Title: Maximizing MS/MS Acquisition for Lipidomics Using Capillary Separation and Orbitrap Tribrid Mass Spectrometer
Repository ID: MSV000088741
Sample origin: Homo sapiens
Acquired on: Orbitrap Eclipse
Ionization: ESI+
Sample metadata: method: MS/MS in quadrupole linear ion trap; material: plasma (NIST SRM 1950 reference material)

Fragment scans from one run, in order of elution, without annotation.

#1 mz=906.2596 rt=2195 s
m/z;I
305.937;999
356.111;448
429.051;391
430.992;378
358.928;323
223.154;303
306.246;296
468.171;290
306.877;284
361.902;283
463.425;279
356.838;275
765.596;270
104.051;268
722.528;259
649.620;254
283.150;253
373.963;244
225.936;243
149.917;233
430.222;231
262.924;215

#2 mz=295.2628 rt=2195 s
m/z;I
225.008;999
73.046;238
91.060;220
227.034;144
56.967;135
221.184;37
249.174;28
228.927;24
161.130;22
222.088;21

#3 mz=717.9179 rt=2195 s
m/z;I
184.020;999
512.889;538
428.972;443
386.718;410
470.999;407
580.973;309
358.747;275
516.917;247
544.775;212
593.969;210
523.767;207
525.676;192
401.683;192
443.810;174
565.829;167
402.856;151
537.933;140
441.835;139
442.659;130
552.012;128
482.899;119
427.862;115

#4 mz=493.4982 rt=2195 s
m/z;I
237.176;999
56.986;538
219.212;427
97.093;407
102.131;406
71.015;348
124.973;325
83.045;317
123.059;297
111.143;295
157.027;288
81.014;254
153.173;244
170.988;240
94.966;234
85.011;220
120.974;219
251.232;217
233.248;209
135.144;198
475.409;188
149.058;174

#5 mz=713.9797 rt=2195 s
m/z;I
382.803;999
424.774;676
466.895;628
509.035;473
576.895;356
562.775;342
604.003;331
540.949;308
512.885;301
439.682;290
590.035;233
577.315;218
354.986;214
509.611;208
477.778;169
397.859;159
398.869;150
493.900;149
534.887;147
470.806;134
481.737;118
454.027;114

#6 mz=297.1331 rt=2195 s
m/z;I
226.977;999
57.009;290
225.063;262
73.037;240
91.038;189
226.069;187
82.981;173
283.060;154
54.933;140
81.060;135
229.044;131
69.059;120
71.044;106
94.995;91
121.092;85
111.099;82
132.992;79
280.822;78
109.102;67
279.127;60
93.008;53
74.985;47

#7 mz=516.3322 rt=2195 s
m/z;I
102.111;999
355.270;283
119.085;240
327.360;143
135.030;43
88.041;43
460.246;41
415.201;41
109.050;39
73.932;34
326.994;30
428.416;28
261.199;27
404.855;27
369.152;26
329.216;25
95.116;23
117.144;23
81.003;22
267.884;22
89.967;21
499.857;21

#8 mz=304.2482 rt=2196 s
m/z;I
111.121;999
69.007;317
98.984;108
113.036;96
88.014;60
81.004;50
276.164;37
174.871;33
71.026;32
215.218;31
143.013;30
95.134;30
158.992;29
199.176;28
117.049;27
286.141;26
97.019;24
259.012;24
83.083;21
275.775;21
72.907;21
245.293;20

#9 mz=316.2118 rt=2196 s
m/z;I
216.054;999
57.012;933
203.015;692
140.148;628
122.055;610
204.204;568
71.081;520
123.051;479
54.907;450
102.048;444
227.139;441
281.134;438
121.057;415
158.984;370
150.048;350
149.041;340
90.969;337
138.979;323
111.143;311
68.959;289
298.319;288
228.008;277

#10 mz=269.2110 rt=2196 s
m/z;I
99.057;999
54.921;321
56.980;137
69.003;117
81.020;81
95.054;69
195.102;66
71.072;48
85.050;47
123.072;41
213.093;36
111.096;34
251.094;34
185.031;31
125.157;30
121.027;30
67.002;28
135.016;27
149.074;26
153.119;24
226.978;22
171.085;22

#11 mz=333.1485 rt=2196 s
m/z;I
196.990;999
99.046;582
290.994;532
315.176;459
149.022;451
273.008;360
121.100;340
162.934;277
305.213;251
80.966;231
56.925;227
133.016;215
231.018;208
275.265;199
119.132;193
94.975;186
150.051;181
137.110;179
177.025;173
82.944;166
286.978;158
207.057;148

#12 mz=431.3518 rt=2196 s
m/z;I
360.863;999
167.064;992
72.989;375
91.069;289
83.116;273
193.098;224
56.907;205
149.066;197
151.011;188
203.013;169
249.171;167
119.138;151
164.953;147
216.867;133
358.964;132
343.089;119
175.104;112
428.962;111
219.275;107
95.106;94
123.038;93
75.109;90
